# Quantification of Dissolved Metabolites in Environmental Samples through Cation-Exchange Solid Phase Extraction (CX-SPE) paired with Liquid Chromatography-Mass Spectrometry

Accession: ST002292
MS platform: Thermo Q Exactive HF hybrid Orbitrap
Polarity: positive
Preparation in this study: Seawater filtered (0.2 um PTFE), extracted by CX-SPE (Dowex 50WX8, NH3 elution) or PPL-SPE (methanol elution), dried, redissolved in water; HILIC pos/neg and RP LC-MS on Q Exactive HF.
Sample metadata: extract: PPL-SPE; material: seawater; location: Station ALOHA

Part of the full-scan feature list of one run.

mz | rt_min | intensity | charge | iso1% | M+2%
112.087 | 7.15 | 7.0e6 | 1 | 5 | -
101.071 | 7.15 | 5.2e6 | - | - | -
73.077 | 7.15 | 4.3e6 | - | - | -
98.072 | 7.15 | 4.3e6 | - | - | -
97.077 | 7.15 | 3.3e6 | - | - | -
95.061 | 7.15 | 2.4e6 | 1 | 6 | -
87.092 | 7.15 | 2.0e6 | - | - | -
111.092 | 7.15 | 1.6e6 | - | - | -
110.072 | 7.15 | 1.5e6 | - | - | -
186.124 | 7.15 | 1.4e6 | - | - | -
140.082 | 7.15 | 1.2e6 | - | - | -
122.072 | 7.15 | 1.1e6 | - | - | -
85.077 | 7.15 | 1.0e6 | - | - | -
154.098 | 7.15 | 9.9e5 | - | - | -
151.098 | 7.15 | 9.1e5 | - | - | -
136.087 | 7.15 | 9.0e5 | - | - | -
126.103 | 7.15 | 7.8e5 | - | - | -
115.087 | 7.15 | 7.1e5 | - | - | -
163.098 | 7.15 | 6.5e5 | - | - | -
118.123 | 7.15 | 6.2e5 | 1 | 8 | -
102.067 | 7.15 | 5.7e5 | - | - | -
165.114 | 7.15 | 5.7e5 | - | - | -
149.082 | 7.15 | 5.1e5 | - | - | -
168.113 | 7.15 | 4.9e5 | - | - | -
139.098 | 7.15 | 4.9e5 | - | - | -
150.103 | 7.15 | 4.9e5 | - | - | -
127.087 | 7.15 | 4.9e5 | - | - | -
178.109 | 7.15 | 4.9e5 | - | - | -
190.109 | 7.15 | 4.8e5 | - | - | -
138.103 | 7.15 | 4.7e5 | - | - | -
113.071 | 7.15 | 4.7e5 | - | - | -
129.102 | 7.15 | 4.6e5 | - | - | -
175.098 | 7.15 | 4.5e5 | - | - | -
126.066 | 7.15 | 4.4e5 | - | - | -
84.056 | 7.15 | 4.4e5 | - | - | -
167.093 | 7.15 | 4.3e5 | - | - | -
153.077 | 7.15 | 4.2e5 | - | - | -
166.098 | 7.15 | 4.2e5 | - | - | -
145.097 | 7.15 | 3.9e5 | - | - | -
164.093 | 7.15 | 3.9e5 | - | - | -
148.087 | 7.15 | 3.8e5 | - | - | -
152.082 | 7.15 | 3.5e5 | - | - | -
202.109 | 7.15 | 3.5e5 | - | - | -
113.108 | 7.15 | 3.4e5 | - | - | -
131.082 | 7.15 | 3.3e5 | - | - | -
128.082 | 7.15 | 3.3e5 | - | - | -
177.114 | 7.15 | 3.3e5 | - | - | -
103.087 | 7.15 | 3.3e5 | - | - | -
142.098 | 7.15 | 3.2e5 | - | - | -
138.066 | 7.15 | 3.2e5 | - | - | -
156.077 | 7.15 | 3.1e5 | - | - | -
117.066 | 7.15 | 3.1e5 | - | - | -
89.072 | 7.15 | 3.0e5 | - | - | -
100.087 | 7.15 | 2.8e5 | - | - | -
99.092 | 7.15 | 2.8e5 | - | - | -
195.124 | 7.15 | 2.7e5 | - | - | -
60.058 | 7.15 | 2.7e5 | - | - | -
176.093 | 7.15 | 2.6e5 | - | - | -
232.119 | 7.15 | 2.5e5 | - | - | -
114.067 | 7.15 | 2.5e5 | - | - | -
139.087 | 7.15 | 2.5e5 | - | - | -
207.124 | 7.15 | 2.5e5 | - | - | -
108.056 | 7.15 | 2.3e5 | - | - | -
100.051 | 7.15 | 2.3e5 | - | - | -
189.114 | 7.15 | 2.1e5 | - | - | -
225.207 | 7.15 | 2.0e5 | - | - | -
218.104 | 7.15 | 2.0e5 | - | - | -
216.124 | 7.15 | 1.9e5 | - | - | -
134.071 | 7.15 | 1.9e5 | - | - | -
180.113 | 7.15 | 1.9e5 | - | - | -
125.082 | 7.26 | 3.1e5 | - | - | -
132.102 | 7.29 | 6.4e5 | - | - | -
127.073 | 7.29 | 1.9e5 | - | - | -
133.099 | 7.30 | 6.4e5 | 1 | 7 | -
87.094 | 7.30 | 2.8e5 | - | - | -
91.030 | 7.46 | 3.1e5 | - | - | -
98.072 | 7.49 | 8.3e5 | - | - | -
73.077 | 7.49 | 6.6e5 | - | - | -
97.077 | 7.49 | 5.8e5 | - | - | -
87.092 | 7.49 | 2.6e5 | - | - | -
122.071 | 7.49 | 2.6e5 | - | - | -
140.082 | 7.49 | 2.5e5 | - | - | -
137.082 | 7.49 | 1.9e5 | - | - | -
136.087 | 7.49 | 1.9e5 | - | - | -
151.098 | 7.49 | 1.8e5 | - | - | -
119.992 | 7.60 | 2.1e5 | - | - | -
181.011 | 7.61 | 9.5e7 | 1 | 3 | -
367.094 | 7.61 | 1.2e7 | 1 | 6 | -
180.008 | 7.61 | 1.8e6 | - | - | -
239.065 | 7.61 | 1.2e6 | 1 | 5 | -
445.165 | 7.61 | 9.4e5 | 1 | 16 | 9
72.081 | 7.61 | 2.8e5 | - | - | -
213.123 | 7.63 | 3.3e5 | - | - | -
431.287 | 7.71 | 1.9e5 | - | - | -
373.233 | 7.71 | 1.8e5 | 1 | 21 | -
128.954 | 7.75 | 1.8e5 | - | - | -
60.058 | 7.80 | 3.5e5 | - | - | -
73.077 | 7.81 | 3.4e6 | - | - | -
101.071 | 7.81 | 3.1e6 | - | - | -
98.072 | 7.81 | 2.2e6 | - | - | -
